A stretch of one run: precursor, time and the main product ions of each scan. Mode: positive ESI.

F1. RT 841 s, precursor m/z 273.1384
Ion m/z | 56.955 | 81.059 | 85.049 | 95.034 | 107.086 | 109.140 | 121.109 | 149.105 | 163.110 | 167.108 | 172.952 | 180.029 | 181.136 | 185.050 | 199.142 | 213.119 | 217.202 | 255.179
INTENSITY | 10 | 10 | 9 | 9 | 11 | 13 | 10 | 12 | 13 | 19 | 10 | 22 | 15 | 10 | 19 | 10 | 11 | 100

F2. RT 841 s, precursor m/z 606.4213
Ion m/z | 73.034 | 80.967 | 89.058 | 120.997 | 133.062 | 134.022 | 149.000 | 219.065 | 221.032 | 225.079 | 227.062 | 238.990 | 263.307 | 295.035 | 298.920 | 335.170 | 439.173 | 551.232
INTENSITY | 17 | 14 | 23 | 18 | 49 | 14 | 41 | 20 | 38 | 100 | 37 | 72 | 22 | 69 | 34 | 34 | 15 | 72

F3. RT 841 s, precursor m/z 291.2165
Ion m/z | 56.975 | 70.991 | 85.097 | 89.048 | 95.047 | 105.038 | 109.003 | 121.056 | 122.996 | 135.122 | 175.076 | 196.946 | 199.093 | 203.150 | 213.041 | 245.170 | 255.143 | 273.218
INTENSITY | 61 | 41 | 86 | 45 | 35 | 26 | 53 | 100 | 74 | 34 | 36 | 30 | 35 | 26 | 26 | 32 | 66 | 84

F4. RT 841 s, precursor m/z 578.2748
Ion m/z | 119.078 | 127.088 | 129.062 | 133.130 | 134.151 | 152.829 | 156.869 | 160.045 | 184.120 | 240.957 | 241.297 | 255.061 | 279.090 | 285.202 | 335.164 | 397.266 | 427.145 | 560.272
INTENSITY | 100 | 12 | 12 | 56 | 11 | 11 | 36 | 10 | 18 | 9 | 12 | 11 | 20 | 15 | 10 | 15 | 12 | 13

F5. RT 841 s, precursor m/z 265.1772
Ion m/z | 56.962 | 69.016 | 71.015 | 81.017 | 83.039 | 95.079 | 97.051 | 99.006 | 100.996 | 109.074 | 119.076 | 121.079 | 123.060 | 149.100 | 161.067 | 179.123 | 225.032 | 249.091
INTENSITY | 49 | 24 | 22 | 24 | 18 | 19 | 18 | 100 | 15 | 22 | 15 | 22 | 18 | 17 | 15 | 14 | 19 | 28

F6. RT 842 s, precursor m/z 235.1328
Ion m/z | 57.002 | 66.973 | 69.032 | 81.039 | 91.068 | 95.102 | 105.080 | 107.043 | 109.131 | 121.090 | 122.982 | 133.036 | 135.095 | 143.152 | 147.061 | 174.976 | 179.099 | 217.266
INTENSITY | 98 | 4 | 4 | 6 | 4 | 8 | 5 | 4 | 4 | 4 | 11 | 5 | 5 | 5 | 4 | 4 | 100 | 6

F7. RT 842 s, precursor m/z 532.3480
Ion m/z | 123.088 | 158.988 | 165.074 | 175.093 | 184.067 | 191.143 | 202.110 | 203.033 | 261.155 | 279.202 | 285.107 | 335.129 | 395.203 | 407.218 | 440.441 | 451.198 | 478.463 | 514.821
INTENSITY | 48 | 100 | 18 | 22 | 17 | 16 | 15 | 16 | 24 | 43 | 18 | 39 | 92 | 15 | 15 | 19 | 18 | 15

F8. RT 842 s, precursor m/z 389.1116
Ion m/z | 56.999 | 80.942 | 102.074 | 123.113 | 129.022 | 143.131 | 149.004 | 166.954 | 202.078 | 223.104 | 225.074 | 227.016 | 228.079 | 229.015 | 299.023 | 333.213 | 356.114 | 371.248
INTENSITY | 23 | 18 | 30 | 38 | 30 | 23 | 33 | 32 | 54 | 100 | 57 | 25 | 20 | 17 | 82 | 17 | 17 | 17

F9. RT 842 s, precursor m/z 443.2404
Ion m/z | 69.003 | 72.996 | 91.042 | 119.114 | 123.154 | 133.013 | 149.024 | 166.966 | 203.085 | 221.118 | 238.285 | 239.044 | 281.078 | 284.985 | 299.103 | 355.117 | 425.373 | 443.247
INTENSITY | 6 | 11 | 8 | 11 | 5 | 6 | 30 | 23 | 7 | 82 | 7 | 93 | 10 | 10 | 29 | 13 | 5 | 100

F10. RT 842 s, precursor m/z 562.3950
Ion m/z | 87.040 | 89.104 | 119.093 | 121.052 | 130.987 | 133.078 | 134.103 | 165.060 | 177.082 | 191.086 | 209.229 | 219.118 | 245.151 | 263.238 | 307.299 | 447.151 | 545.322 | 545.646
INTENSITY | 10 | 57 | 12 | 12 | 7 | 100 | 7 | 26 | 22 | 7 | 9 | 22 | 9 | 90 | 12 | 13 | 20 | 7

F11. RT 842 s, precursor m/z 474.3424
Ion m/z | 55.969 | 83.040 | 84.048 | 89.105 | 119.090 | 121.050 | 121.984 | 123.009 | 125.156 | 133.040 | 165.114 | 177.151 | 199.059 | 209.095 | 219.073 | 263.123 | 359.034 | 457.359
INTENSITY | 24 | 19 | 26 | 65 | 54 | 32 | 21 | 70 | 30 | 100 | 57 | 25 | 21 | 21 | 28 | 44 | 37 | 41

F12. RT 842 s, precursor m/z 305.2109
Ion m/z | 68.991 | 81.068 | 92.976 | 95.107 | 109.059 | 112.106 | 119.160 | 121.024 | 123.081 | 134.995 | 137.036 | 163.085 | 164.001 | 164.986 | 199.151 | 231.066 | 259.133 | 287.179
INTENSITY | 6 | 14 | 5 | 9 | 7 | 5 | 5 | 5 | 11 | 10 | 4 | 4 | 51 | 100 | 13 | 4 | 10 | 10

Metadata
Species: Homo sapiens
MS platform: Orbitrap Eclipse
Run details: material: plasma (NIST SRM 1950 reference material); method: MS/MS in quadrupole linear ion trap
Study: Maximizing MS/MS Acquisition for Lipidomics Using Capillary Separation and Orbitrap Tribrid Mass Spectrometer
